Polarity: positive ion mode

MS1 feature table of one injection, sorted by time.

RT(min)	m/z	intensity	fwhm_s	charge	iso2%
6.31	335.052	7.1e0	7	-	-
6.33	111.975	8.1e0	6	-	-
6.33	295.883	8.1e0	9	-	-
6.34	599.129	2.1e1	6	-	-
6.36	544.197	2.0e1	14	-	-
6.36	601.127	1.5e1	6	-	-
6.36	126.964	8.1e0	6	-	-
6.36	111.971	6.1e0	6	-	-
6.44	178.989	2.0e1	18	-	-
6.44	114.971	2.0e1	7	-	-
6.44	332.828	5.1e0	15	-	-
6.46	181.927	1.3e1	8	-	-
6.48	185.927	1.7e1	6	-	-
6.50	126.968	1.3e1	11	-	-
6.50	335.059	7.1e0	4	-	-
6.50	643.255	5.1e0	11	-	-
6.51	108.960	1.8e1	11	-	-
6.51	158.002	1.3e1	10	-	-
6.53	130.971	2.1e1	7	-	-
6.53	109.968	1.8e1	30	-	-
6.53	208.941	7.1e0	9	-	-
6.55	109.510	7.1e0	6	-	-
6.56	147.947	1.3e1	7	-	-
6.56	111.972	5.1e0	8	-	-
6.56	127.040	5.1e0	12	-	-
6.58	124.956	1.2e1	6	-	-
6.58	102.949	1.1e1	13	-	-
6.58	110.976	1.1e1	5	-	-
6.58	118.964	8.8e0	6	-	-
6.60	179.110	1.3e1	5	-	-
6.60	332.828	5.1e0	15	-	-
6.61	184.926	1.5e1	14	-	-
6.61	153.126	9.1e0	14	-	-
6.61	133.932	5.1e0	7	-	-
6.63	243.883	1.8e1	7	-	-
6.63	829.301	1.4e1	8	-	-
6.63	102.087	3.0e0	8	-	-
6.65	130.966	2.2e1	15	-	-
6.65	135.970	2.0e1	34	-	-
6.65	185.922	1.8e1	14	-	-
6.65	149.984	8.1e0	4	-	-
6.65	100.438	5.1e0	7	-	-
6.67	142.989	2.1e1	5	-	-
6.68	244.891	8.1e0	12	-	-
6.70	102.506	1.6e1	21	-	-
6.70	335.056	7.1e0	9	-	-
6.72	128.949	1.9e1	11	-	-
6.72	223.987	1.0e1	9	-	-
6.72	211.926	8.1e0	9	-	-
6.73	119.961	1.6e1	14	-	-
6.73	313.901	1.4e1	10	-	-
6.73	153.959	1.4e1	16	-	-
6.73	252.858	1.1e1	14	-	-
6.73	301.852	1.1e1	13	-	-
6.73	302.850	1.1e1	13	-	-
6.75	108.962	1.8e1	48	-	-
6.75	159.963	1.4e1	22	-	-
6.75	102.010	7.1e0	9	-	-
6.75	100.117	5.1e0	10	-	-
6.77	443.765	1.2e1	8	-	-
6.77	101.387	3.0e0	7	-	-
6.78	119.957	1.9e1	7	-	-
6.78	126.964	1.5e1	7	-	-
6.78	108.515	1.3e1	52	-	-
6.80	158.000	1.7e1	14	-	-
6.80	185.925	1.5e1	8	-	-
6.82	149.019	7.1e0	4	-	-
6.84	142.959	1.5e1	13	-	-
6.84	101.302	5.1e0	9	-	-
6.85	201.009	3.2e0	16	-	-
6.87	293.890	5.2e0	7	-	-
6.89	126.968	1.2e1	17	-	-
6.92	267.892	1.2e1	10	-	-
6.92	101.089	6.3e0	7	-	-
6.92	152.973	4.1e0	7	-	-
6.95	149.928	7.1e0	6	-	-
6.95	195.992	5.1e0	8	-	-
6.97	142.990	2.0e1	9	-	-
6.97	185.984	1.2e1	23	-	-
6.97	302.855	1.2e1	13	-	-
6.97	121.956	6.1e0	9	-	-
6.97	308.886	6.1e0	10	-	-
6.99	112.960	2.1e1	8	-	-
6.99	243.882	1.8e1	13	-	-
7.01	178.992	2.0e1	22	-	-
7.01	119.961	1.9e1	11	-	-
7.01	302.855	1.2e1	13	-	-
7.01	153.126	9.2e0	13	-	-
7.02	153.959	1.7e1	29	-	-
7.02	155.972	1.1e1	11	-	-
7.04	306.893	1.1e1	9	-	-
7.06	135.971	2.1e1	24	-	-
7.06	133.933	7.1e0	7	-	-
7.07	118.964	1.0e1	6	-	-
7.09	155.010	6.1e0	6	-	-
7.11	297.084	1.3e1	15	-	-
7.11	211.430	9.1e0	14	-	-
7.12	163.041	1.8e1	5	-	-
7.12	156.994	1.2e1	8	-	-
7.12	188.978	8.1e0	8	-	-
